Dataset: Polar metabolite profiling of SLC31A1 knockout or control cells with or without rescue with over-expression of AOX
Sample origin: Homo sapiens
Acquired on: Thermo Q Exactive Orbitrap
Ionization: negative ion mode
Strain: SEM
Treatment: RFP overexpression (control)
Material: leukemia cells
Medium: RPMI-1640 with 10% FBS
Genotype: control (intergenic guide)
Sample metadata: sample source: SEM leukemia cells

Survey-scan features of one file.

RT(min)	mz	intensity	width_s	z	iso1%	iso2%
17.92	665.782	3.9e6	22	-	-	-
17.92	632.796	3.5e6	20	-	-	-
17.92	559.817	3.4e6	22	-	-	-
17.92	685.780	3.3e6	20	-	-	-
17.92	738.761	3.1e6	19	-	-	-
17.92	310.936	2.8e6	26	-	-	-
17.92	314.900	2.5e6	24	-	-	-
17.92	401.370	1.7e6	22	-	-	-
17.94	293.920	2.4e6	28	-	-	-
17.94	334.897	5.1e7	26	-	-	-
17.94	294.904	4.4e7	28	-	-	-
17.94	268.925	2.3e7	28	-	-	-
17.94	506.833	1.5e7	25	-	-	-
17.94	718.765	7.0e6	23	-	-	-
17.94	930.695	4.2e6	23	-	-	-
17.94	270.943	3.3e6	29	-	-	-
17.94	202.953	2.5e6	29	-	-	-
17.94	376.908	2.3e6	26	-	-	-
17.94	359.892	2.3e6	25	1	9	-
17.94	309.952	2.1e6	27	-	-	-
17.94	229.936	2.1e6	28	-	-	-
17.94	253.927	1.9e6	28	-	-	-
17.94	416.900	1.9e6	23	-	-	-
17.94	399.885	1.8e6	25	-	-	-
17.94	368.385	1.6e6	22	-	-	-
17.97	367.883	1.7e7	25	1	5	-
17.97	204.971	4.2e6	34	-	-	-
17.97	269.959	3.4e6	30	-	-	-
17.97	145.984	3.3e6	34	-	-	-
17.97	771.749	2.7e6	20	-	-	-
17.97	652.792	2.3e6	23	-	-	-
17.97	144.976	1.8e6	32	-	-	-
17.97	758.760	1.5e6	22	-	-	-
17.99	162.960	9.1e7	31	-	-	-
17.99	188.940	3.4e7	32	1	2	-
17.99	824.730	9.1e6	23	-	-	-
17.99	94.981	4.2e6	18	-	-	-
17.99	844.729	1.6e6	20	-	-	-
17.99	295.907	1.6e6	28	-	-	-
17.99	96.988	1.5e6	37	-	-	-
18.02	122.968	3.4e7	37	-	-	-
18.02	166.958	1.4e7	37	-	-	-
18.02	80.012	2.9e6	7	-	-	-
18.02	791.745	2.4e6	20	-	-	-
18.02	203.987	2.3e6	31	-	-	-
18.14	80.012	2.4e6	7	-	-	-
18.16	94.981	3.9e6	58	-	-	-
18.29	456.835	1.6e6	13	-	-	-
18.31	416.843	3.0e6	13	1	5	6
18.34	244.906	7.0e6	21	-	-	-
18.34	310.878	4.4e6	17	1	3	7
18.34	350.871	3.3e6	15	-	-	-
18.39	204.914	8.0e6	26	1	2	-
18.41	178.934	4.4e6	27	-	-	-
18.41	366.845	1.5e6	22	-	-	-
18.46	326.852	2.2e6	21	1	4	14
18.46	138.942	3.9e6	27	-	-	-
18.51	220.888	4.1e6	20	-	-	-
18.51	182.932	2.5e6	29	-	-	-
18.54	116.960	3.7e6	27	-	-	-
18.54	260.880	2.9e6	21	-	-	-
18.54	95.986	1.7e6	26	-	-	-
19.29	94.981	2.7e6	11	-	-	-
19.47	94.981	2.7e6	13	-	-	-
19.76	94.981	2.7e6	13	-	-	-
